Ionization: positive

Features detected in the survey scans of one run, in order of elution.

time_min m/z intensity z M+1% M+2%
11.81 113.016 2.3e1 - - -
11.81 415.321 8.8e0 - - -
11.82 110.022 3.0e1 - - -
11.82 130.975 1.5e1 - - -
11.84 201.011 1.2e1 - - -
11.86 112.523 1.9e1 - - -
11.87 455.224 1.6e1 - - -
11.88 158.004 8.1e0 - - -
11.89 533.377 2.2e1 - - -
11.89 434.255 1.1e1 - - -
11.90 572.442 3.5e1 - - -
11.90 322.300 2.4e1 - - -
11.90 138.990 1.1e1 - - -
11.90 140.959 8.1e0 - - -
11.91 498.411 4.3e1 - - -
11.91 140.998 2.5e1 - - -
11.91 277.230 1.3e1 - - -
11.92 313.248 5.6e1 - - -
11.92 489.341 5.1e1 - - -
11.92 467.366 4.1e1 - - -
11.92 490.357 1.4e1 - - -
11.92 577.391 1.1e1 - - -
11.92 243.898 1.0e1 - - -
11.93 468.390 4.8e1 - - -
11.93 201.013 1.4e1 - - -
11.93 586.466 1.3e1 - - -
11.93 223.993 9.1e0 - - -
11.94 485.395 3.8e1 - - -
11.95 113.020 2.7e1 - - -
11.95 128.956 1.5e1 - - -
11.95 137.971 1.1e1 - - -
11.97 402.296 4.1e1 - - -
11.97 397.348 3.3e1 - - -
11.97 441.377 3.3e1 - - -
11.97 322.307 2.8e1 - - -
11.97 469.399 1.5e1 - - -
11.97 143.967 2.8e1 - - -
11.97 446.335 2.4e1 - - -
11.97 292.269 1.1e1 - - -
11.98 381.350 2.4e1 - - -
11.98 394.365 1.9e1 - - -
11.98 512.411 1.7e1 - - -
11.98 616.474 1.3e1 - - -
12.00 115.971 2.5e1 - - -
12.00 411.368 2.5e1 - - -
12.01 437.363 2.1e1 - - -
12.01 620.441 1.3e1 - - -
12.01 169.986 9.8e0 - - -
12.01 491.172 9.1e0 - - -
12.02 436.302 2.0e1 - - -
12.02 140.965 9.1e0 - - -
12.02 113.972 4.0e1 - - -
12.03 597.314 4.4e1 - - -
12.03 542.442 2.3e1 - - -
12.03 322.300 1.8e1 - - -
12.03 112.519 1.6e1 - - -
12.03 102.096 1.3e1 - - -
12.03 130.972 1.2e1 - - -
12.03 471.263 1.1e1 - - -
12.04 459.334 2.9e1 - - -
12.04 141.001 2.1e1 - - -
12.04 145.959 1.5e1 - - -
12.05 433.248 6.0e1 - - -
12.05 111.525 2.8e1 - - -
12.05 143.963 2.5e1 - - -
12.06 277.193 3.6e1 - - -
12.06 337.295 2.5e1 - - -
12.06 358.273 1.9e1 - - -
12.06 651.232 8.1e0 - - -
12.07 402.302 3.5e1 - - -
12.07 182.974 2.5e1 - - -
12.07 411.363 2.3e1 - - -
12.07 529.426 2.0e1 - - -
12.08 139.994 4.6e1 - - -
12.08 113.968 3.2e1 - - -
12.08 513.306 8.2e0 - - -
12.08 468.399 3.4e1 - - -
12.08 459.342 3.3e1 - - -
12.08 511.386 1.3e1 - - -
12.10 155.008 1.6e1 - - -
12.11 371.289 4.5e1 - - -
12.11 305.282 1.9e1 - - -
12.11 241.896 1.8e1 - - -
12.12 397.348 1.8e1 - - -
12.13 158.970 3.0e1 - - -
12.13 416.323 1.6e1 - - -
12.14 154.969 1.1e1 - - -
12.14 101.069 9.3e0 - - -
12.14 117.965 9.1e0 - - -
12.16 349.311 3.7e1 - - -
12.16 485.401 2.6e1 - - -
12.16 112.523 1.9e1 - - -
12.17 396.340 5.8e1 - - -
12.17 115.970 2.6e1 - - -
12.17 141.003 1.9e1 - - -
12.17 367.335 1.6e1 - - -
12.17 100.015 1.4e1 - - -
12.18 524.366 3.0e1 - - -
12.18 352.314 1.9e1 - - -
12.19 349.306 3.9e1 - - -
12.19 485.401 2.6e1 - - -
12.19 223.991 1.1e1 - - -
12.19 114.020 8.2e0 - - -
12.20 381.344 2.0e1 - - -
12.20 185.993 8.1e0 - - -
12.21 182.976 3.1e1 - - -
12.21 112.519 1.9e1 - - -
12.21 458.368 8.1e0 - - -
12.22 434.247 1.0e1 - - -
12.23 459.340 2.6e1 - - -
12.24 455.306 3.8e1 - - -
12.24 140.966 1.0e1 - - -
12.24 102.511 8.1e0 - - -
12.24 159.977 8.1e0 - - -
12.24 433.240 3.6e1 1 28 -
12.24 393.335 2.4e1 - - -
12.24 518.343 1.1e1 - - -
12.24 102.094 1.0e1 - - -
12.24 101.013 9.1e0 - - -
12.25 184.996 3.3e1 - - -
12.25 393.328 1.9e1 - - -
12.25 145.959 1.9e1 - - -
12.27 579.302 4.8e1 - - -
12.27 335.273 4.6e1 - - -
12.27 140.998 1.9e1 - - -
12.27 438.387 1.5e1 - - -
12.27 223.994 1.3e1 - - -
12.28 415.239 2.2e1 - - -
12.28 262.155 1.0e1 - - -
12.29 141.002 2.9e1 - - -
12.29 144.990 1.1e1 - - -
12.29 282.924 9.1e0 - - -
12.30 580.319 2.1e1 - - -
12.32 241.893 1.4e1 - - -
12.33 336.322 1.5e1 - - -
12.33 305.278 1.3e1 - - -
12.35 145.960 1.9e1 - - -
12.35 458.349 8.1e0 - - -
12.38 600.482 1.5e1 - - -
12.39 495.383 9.1e0 - - -
12.40 433.236 2.8e1 - - -
12.41 143.963 2.7e1 - - -
12.41 141.964 4.9e1 - - -
12.41 165.990 1.3e1 - - -
12.42 110.020 2.4e1 - - -
12.42 158.972 2.4e1 - - -
12.42 243.894 2.3e1 - - -
12.42 101.074 1.0e1 - - -
12.42 143.000 9.0e0 - - -
12.43 182.977 3.5e1 - - -
12.43 561.407 1.6e1 - - -
12.44 495.397 1.1e1 - - -
12.45 113.966 2.8e1 - - -
12.46 112.522 2.2e1 - - -
12.46 128.956 1.5e1 - - -
12.46 412.220 1.1e1 - - -
12.47 512.427 3.3e1 - - -
12.48 556.459 3.3e1 - - -
12.48 517.373 2.2e1 - - -
12.48 452.376 9.1e0 - - -
12.49 184.991 4.9e1 - - -
12.49 556.447 3.2e1 - - -
12.49 145.960 1.9e1 - - -
12.49 101.019 8.1e0 - - -
12.50 143.967 3.6e1 - - -
12.50 158.968 2.6e1 - - -
12.50 113.020 2.6e1 - - -
12.50 165.992 2.1e1 - - -
12.50 561.397 1.5e1 - - -
12.50 178.995 1.0e1 - - -
12.51 243.901 1.3e1 - - -
12.52 142.990 1.2e1 - - -
12.52 355.290 9.1e0 - - -
12.52 313.918 1.1e1 - - -
12.52 101.015 9.1e0 - - -
12.53 149.027 2.6e1 - - -
12.54 429.323 2.5e1 - - -
12.54 112.524 2.0e1 - - -
12.54 144.984 9.3e0 - - -
12.54 101.512 9.1e0 - - -
12.55 480.324 4.5e1 - - -
12.55 143.963 3.8e1 - - -
12.55 125.969 1.3e1 - - -
12.55 205.095 1.0e1 - - -
12.57 110.023 2.8e1 - - -
12.57 556.457 2.6e1 - - -
12.57 128.956 1.5e1 - - -
12.57 141.964 5.5e1 - - -
12.58 186.982 2.6e1 - - -
12.58 102.098 9.1e0 - - -
12.59 512.427 4.3e1 - - -
12.59 138.982 1.1e1 - - -
12.60 101.073 1.7e1 - - -
12.60 600.467 1.0e1 - - -
12.60 557.452 8.1e0 - - -
12.61 115.970 3.3e1 - - -
12.61 480.313 3.3e1 - - -
12.61 438.392 1.0e1 - - -
12.62 112.521 2.7e1 - - -
12.63 185.998 1.2e1 - - -
12.63 125.971 8.7e0 - - -
12.64 149.030 3.6e1 - - -
12.64 113.970 3.6e1 - - -
12.64 513.427 1.6e1 - - -
12.65 141.001 2.7e1 - - -
12.65 137.967 1.0e1 - - -
12.66 184.991 3.6e1 - - -
12.66 113.023 2.1e1 - - -
12.68 407.349 3.4e1 - - -
12.68 142.999 1.1e1 - - -
12.68 341.370 1.2e1 - - -
12.70 473.355 5.0e1 - - -
12.70 451.381 1.8e1 - - -
12.72 335.271 2.1e1 - - -
12.73 338.292 3.8e1 - - -
12.73 565.207 1.9e1 - - -
12.73 101.013 8.1e0 - - -
12.73 509.301 5.5e1 - - -
12.73 158.969 2.3e1 - - -
12.74 165.995 1.7e1 - - -
12.74 137.966 1.0e1 - - -
12.76 184.994 4.7e1 - - -
12.76 145.962 1.9e1 - - -
12.76 140.960 1.6e1 - - -
12.76 125.971 1.4e1 - - -
12.77 139.994 5.3e1 - - -
12.77 100.015 1.5e1 - - -
12.78 424.371 2.8e1 - - -
12.78 113.018 2.4e1 - - -
12.78 313.921 9.1e0 - - -
12.79 241.893 2.1e1 - - -
12.79 563.220 1.2e1 - - -
12.79 338.283 3.8e1 - - -
12.80 128.956 2.0e1 - - -
12.80 482.422 9.1e0 - - -
12.80 101.015 8.1e0 - - -
12.82 165.988 1.9e1 - - -
12.82 394.360 1.5e1 - - -
12.83 430.331 2.2e1 - - -
12.84 469.408 1.1e1 - - -
12.84 385.305 4.7e1 - - -
12.84 335.264 1.4e1 - - -
12.85 184.990 4.5e1 - - -
12.86 115.969 3.1e1 - - -
12.86 417.237 9.1e0 - - -
12.87 140.952 1.1e1 - - -
12.88 243.898 2.3e1 - - -
12.89 509.293 3.7e1 - - -
12.89 438.390 1.0e1 - - -
12.89 489.269 9.4e0 - - -
12.90 101.075 1.6e1 - - -
12.90 110.021 2.6e1 - - -
12.90 143.001 1.4e1 - - -
12.91 385.309 4.0e1 - - -
12.91 546.337 1.5e1 - - -
12.91 319.287 1.0e1 - - -
12.92 113.969 3.3e1 - - -
12.92 113.020 2.4e1 - - -
12.92 873.536 2.2e1 - - -
12.93 145.956 1.7e1 - - -
12.93 588.389 1.5e1 - - -
12.95 112.522 3.0e1 - - -
12.96 256.926 1.0e1 - - -
12.97 158.972 2.3e1 - - -
12.97 531.413 2.3e1 - - -
12.97 223.997 2.0e1 - - -
12.97 465.237 1.9e1 - - -
12.97 241.893 1.9e1 - - -
12.97 491.299 1.7e1 - - -
12.97 468.403 1.4e1 - - -
12.97 614.500 1.0e1 - - -
12.98 110.024 2.3e1 - - -
12.99 100.015 1.5e1 - - -
12.99 114.020 1.1e1 - - -
13.00 622.380 1.1e1 - - -
13.01 711.471 3.0e1 - - -
13.01 350.340 1.5e1 - - -
13.01 144.989 1.0e1 - - -
13.01 145.960 1.8e1 - - -
13.02 184.993 4.7e1 - - -
13.03 263.246 3.8e1 - - -
13.03 531.286 1.4e1 - - -
13.03 245.890 1.2e1 - - -
13.04 319.296 1.6e1 - - -
13.05 363.317 2.2e1 - - -
13.06 722.530 8.1e0 - - -
13.06 335.264 2.2e1 - - -
13.06 890.565 1.9e1 - - -
13.07 143.965 4.3e1 - - -
13.07 457.242 3.2e1 - - -
13.07 436.257 1.6e1 - - -
13.07 137.970 1.1e1 - - -
13.08 113.021 3.5e1 - - -
13.08 113.970 2.5e1 - - -
13.08 241.891 1.5e1 - - -
13.08 595.298 9.1e0 - - -
13.08 678.494 8.6e0 - - -
13.09 155.016 9.4e0 - - -
13.10 100.015 1.6e1 - - -
13.10 138.986 9.1e0 - - -
13.10 102.097 8.8e0 - - -
13.11 711.476 2.1e1 - - -
13.11 117.967 1.5e1 - - -
13.12 223.990 2.1e1 - - -
13.12 113.966 2.0e1 - - -
13.12 575.422 1.5e1 - - -
13.12 895.540 1.0e1 - - -
13.13 531.411 4.6e1 - - -
13.13 493.176 2.8e1 - - -
13.13 137.975 1.0e1 - - -
13.14 482.415 1.4e1 - - -
13.14 364.346 1.1e1 - - -
13.15 457.248 3.4e1 - - -
13.15 154.974 1.9e1 - - -
13.17 101.511 1.0e1 - - -
13.17 173.029 9.1e0 - - -
13.18 158.969 1.4e1 - - -
13.19 101.076 1.8e1 - - -
13.19 245.888 1.1e1 - - -
13.20 575.414 1.1e1 - - -
13.22 284.914 1.3e1 - - -
13.22 398.347 1.1e1 - - -
13.22 591.118 1.0e1 - - -
13.23 418.253 2.4e1 - - -
13.23 243.895 2.3e1 - - -
13.23 304.986 2.3e1 - - -
13.23 467.288 1.4e1 - - -
13.24 526.445 3.3e1 - - -
13.24 487.378 2.7e1 - - -
13.24 418.262 2.4e1 - - -
13.25 223.997 2.4e1 - - -
13.25 112.521 2.2e1 - - -
13.25 536.194 2.1e1 - - -
13.25 115.968 1.9e1 - - -
13.25 492.303 8.3e0 - - -
13.26 184.995 5.2e1 - - -
13.26 302.986 4.9e1 - - -
13.26 300.990 2.1e1 - - -
13.27 965.553 5.1e1 - - -
13.27 145.958 1.9e1 - - -
13.27 102.092 9.1e0 - - -
13.28 493.172 1.9e1 - - -
13.28 101.012 9.9e0 - - -
13.28 917.530 5.0e1 - - -
13.29 919.534 1.2e1 - - -
13.29 532.383 1.2e1 - - -
13.29 114.017 9.1e0 - - -
13.30 541.199 4.5e1 - - -
13.30 484.290 3.0e1 - - -
13.30 506.271 2.4e1 - - -
13.30 967.549 1.0e1 - - -
13.31 487.365 2.7e1 - - -
13.31 467.272 1.3e1 - - -
13.31 489.167 1.2e1 - - -
13.31 987.539 1.2e1 - - -
13.32 965.561 5.4e1 - - -
13.32 487.373 2.3e1 - - -
13.32 639.134 2.1e1 1 48 -
13.32 245.235 8.1e0 - - -
13.33 1021.457 1.9e1 - - -
13.33 973.469 1.5e1 - - -
13.33 947.531 1.3e1 - - -
13.33 245.890 1.2e1 - - -
13.33 563.320 8.1e0 - - -
13.34 466.279 5.9e1 - - -
13.34 143.968 4.5e1 - - -
13.34 290.620 4.6e1 - - -
13.34 526.446 2.5e1 - - -
13.34 101.075 1.9e1 - - -
13.34 241.898 1.8e1 - - -
13.35 182.972 3.0e1 - - -
13.35 511.230 2.6e1 - - -
13.35 532.373 1.3e1 - - -
13.36 302.989 5.5e1 - - -
13.36 112.521 2.6e1 - - -
13.36 304.988 2.2e1 - - -
13.37 117.965 1.2e1 - - -
13.37 438.402 9.1e0 - - -
13.38 270.103 5.6e1 - - -
13.38 143.965 3.5e1 - - -
13.38 140.957 1.2e1 - - -
13.38 101.511 1.1e1 - - -
13.39 145.962 2.0e1 - - -
13.39 241.891 1.8e1 - - -
13.39 338.287 2.8e1 - - -
13.39 269.979 9.1e0 - - -
13.40 578.204 2.8e1 - - -
13.40 313.273 2.2e1 - - -
13.41 1022.466 9.1e0 - - -
13.42 112.524 2.7e1 - - -
13.42 491.167 1.8e1 - - -
13.42 158.965 8.1e0 - - -
13.43 578.214 2.6e1 - - -
13.44 541.202 4.1e1 - - -
13.44 141.964 4.0e1 - - -
13.44 141.000 3.0e1 - - -
13.44 101.078 1.8e1 - - -
13.45 111.524 4.4e1 - - -
13.45 537.203 2.7e1 - - -
13.45 223.992 2.2e1 - - -
